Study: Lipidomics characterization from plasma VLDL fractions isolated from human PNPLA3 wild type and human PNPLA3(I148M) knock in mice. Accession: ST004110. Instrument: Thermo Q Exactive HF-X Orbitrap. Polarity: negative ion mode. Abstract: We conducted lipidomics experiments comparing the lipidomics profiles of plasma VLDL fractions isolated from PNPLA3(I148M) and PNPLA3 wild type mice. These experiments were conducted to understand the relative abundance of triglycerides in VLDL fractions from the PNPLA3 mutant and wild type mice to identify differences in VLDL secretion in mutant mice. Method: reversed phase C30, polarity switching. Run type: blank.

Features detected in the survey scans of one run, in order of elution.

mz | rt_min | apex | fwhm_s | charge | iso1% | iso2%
249.0098 | 26.00 | 4.9e4 | 7 | - | - | -
243.0603 | 26.00 | 4.4e4 | 30 | - | - | -
224.8033 | 26.01 | 2.5e4 | 5 | - | - | -
248.9972 | 26.04 | 1.1e5 | 21 | - | - | -
393.9432 | 26.06 | 4.1e4 | 28 | - | - | -
335.8912 | 26.06 | 3.3e4 | 9 | - | - | -
390.8716 | 26.06 | 3.3e4 | 48 | - | - | -
215.1282 | 26.07 | 3.0e4 | 17 | - | - | -
248.9492 | 26.09 | 8.2e4 | 14 | - | - | -
224.8967 | 26.09 | 7.0e4 | 7 | - | - | -
618.8517 | 26.09 | 3.6e4 | 11 | - | - | -
363.8765 | 26.09 | 2.8e4 | 12 | - | - | -
229.1083 | 26.09 | 2.4e4 | 6 | - | - | -
227.9893 | 26.09 | 2.3e4 | 9 | - | - | -
369.8785 | 26.13 | 3.2e4 | 12 | - | - | -
562.8746 | 26.15 | 3.5e4 | 7 | - | - | -
514.8936 | 26.15 | 3.3e4 | 25 | - | - | -
415.9249 | 26.16 | 3.9e4 | 8 | - | - | -
359.1079 | 26.16 | 3.3e4 | 14 | - | - | -
248.9448 | 26.18 | 1.2e5 | 12 | - | - | -
259.9359 | 26.18 | 3.8e4 | 9 | - | - | -
471.9431 | 26.18 | 3.6e4 | 17 | - | - | -
248.9492 | 26.21 | 6.4e4 | 6 | - | - | -
236.1055 | 26.23 | 4.1e4 | 15 | - | - | -
319.8896 | 26.24 | 4.5e4 | 6 | - | - | -
220.8775 | 26.24 | 2.4e4 | 8 | - | - | -
346.9970 | 26.26 | 3.3e4 | 19 | - | - | -
257.9188 | 26.26 | 3.0e4 | 17 | - | - | -
248.9535 | 26.29 | 1.3e5 | 6 | - | - | -
335.8915 | 26.32 | 2.9e4 | 6 | - | - | -
312.9193 | 26.32 | 2.8e4 | 49 | - | - | -
237.9306 | 26.33 | 3.5e4 | 12 | - | - | -
348.8584 | 26.33 | 3.3e4 | 9 | - | - | -
239.9028 | 26.33 | 2.8e4 | 10 | - | - | -
356.9222 | 26.33 | 2.6e4 | 10 | - | - | -
424.8880 | 26.35 | 3.9e4 | 5 | - | - | -
249.0018 | 26.37 | 8.8e4 | 8 | - | - | -
384.9357 | 26.40 | 4.2e4 | 24 | - | - | -
210.9687 | 26.41 | 2.4e4 | 16 | - | - | -
226.8011 | 26.43 | 2.5e4 | 7 | - | - | -
222.8781 | 26.44 | 3.6e4 | 31 | - | - | -
218.0780 | 26.46 | 3.8e4 | 20 | - | - | -
249.1181 | 26.46 | 3.6e4 | 52 | - | - | -
239.0671 | 26.49 | 3.7e4 | 52 | - | - | -
248.9492 | 26.50 | 7.6e4 | 6 | - | - | -
243.0603 | 26.50 | 3.8e4 | 30 | - | - | -
294.1794 | 26.53 | 3.8e4 | 16 | - | - | -
248.9535 | 26.55 | 1.3e5 | 9 | - | - | -
248.9408 | 26.55 | 8.2e4 | 6 | - | - | -
225.7954 | 26.55 | 2.1e4 | 6 | - | - | -
349.8743 | 26.58 | 2.5e4 | 8 | - | - | -
301.5274 | 26.58 | 2.5e4 | 4 | - | - | -
688.9574 | 26.58 | 1.9e4 | 7 | - | - | -
294.9539 | 26.59 | 2.8e4 | 7 | - | - | -
248.8962 | 26.61 | 1.1e5 | 4 | - | - | -
297.1534 | 26.61 | 3.8e4 | 9 | - | - | -
253.1446 | 26.61 | 3.7e4 | 45 | - | - | -
248.8302 | 26.61 | 3.5e4 | 17 | - | - | -
246.8526 | 26.62 | 4.0e4 | 37 | - | - | -
248.8501 | 26.62 | 3.7e4 | 44 | - | - | -
402.8852 | 26.62 | 3.7e4 | 17 | - | - | -
346.9976 | 26.62 | 3.4e4 | 11 | - | - | -
201.9200 | 26.65 | 3.1e4 | 13 | - | - | -
334.8978 | 26.69 | 3.3e4 | 36 | - | - | -
248.9056 | 26.72 | 1.4e5 | 5 | - | - | -
266.9102 | 26.72 | 4.4e4 | 61 | - | - | -
331.9730 | 26.72 | 3.9e4 | 28 | - | - | -
229.1076 | 26.72 | 2.1e4 | 8 | - | - | -
248.9535 | 26.73 | 1.1e5 | 6 | - | - | -
224.8941 | 26.73 | 8.5e4 | 29 | - | - | -
248.9442 | 26.73 | 8.5e4 | 11 | - | - | -
249.0067 | 26.75 | 9.5e4 | 11 | - | - | -
303.9143 | 26.76 | 3.5e4 | 7 | - | - | -
393.9432 | 26.78 | 4.2e4 | 40 | - | - | -
253.0826 | 26.78 | 4.0e4 | 72 | - | - | -
514.8936 | 26.78 | 3.7e4 | 17 | - | - | -
236.1056 | 26.78 | 3.6e4 | 23 | - | - | -
202.9179 | 26.81 | 1.4e5 | 69 | - | - | -
258.8780 | 26.81 | 3.9e4 | 37 | - | - | -
324.8689 | 26.82 | 3.6e4 | 35 | - | - | -
464.3020 | 26.86 | 3.2e4 | 19 | - | - | -
349.8738 | 26.87 | 2.9e4 | 16 | - | - | -
248.9493 | 26.89 | 6.7e4 | 14 | - | - | -
244.0191 | 26.89 | 2.5e4 | 5 | - | - | -
288.9366 | 26.92 | 4.0e4 | 21 | - | - | -
221.1542 | 26.92 | 2.1e4 | 12 | - | - | -
297.9852 | 26.93 | 3.9e4 | 57 | - | - | -
247.7960 | 26.95 | 3.0e4 | 6 | - | - | -
248.9972 | 26.98 | 9.2e4 | 37 | - | - | -
212.9646 | 26.98 | 6.8e4 | 72 | - | - | -
210.9686 | 26.98 | 2.1e4 | 6 | - | - | -
359.1083 | 26.98 | 1.9e4 | 7 | - | - | -
248.9405 | 26.99 | 1.1e5 | 16 | - | - | -
248.7302 | 27.01 | 3.6e4 | 5 | - | - | -
239.9029 | 27.02 | 4.4e4 | 34 | - | - | -
243.0603 | 27.02 | 3.6e4 | 21 | - | - | -
273.0338 | 27.02 | 2.7e4 | 6 | - | - | -
230.0317 | 27.02 | 1.9e4 | 9 | - | - | -
582.8822 | 27.04 | 3.5e4 | 6 | - | - | -
402.8852 | 27.05 | 2.5e4 | 7 | - | - | -
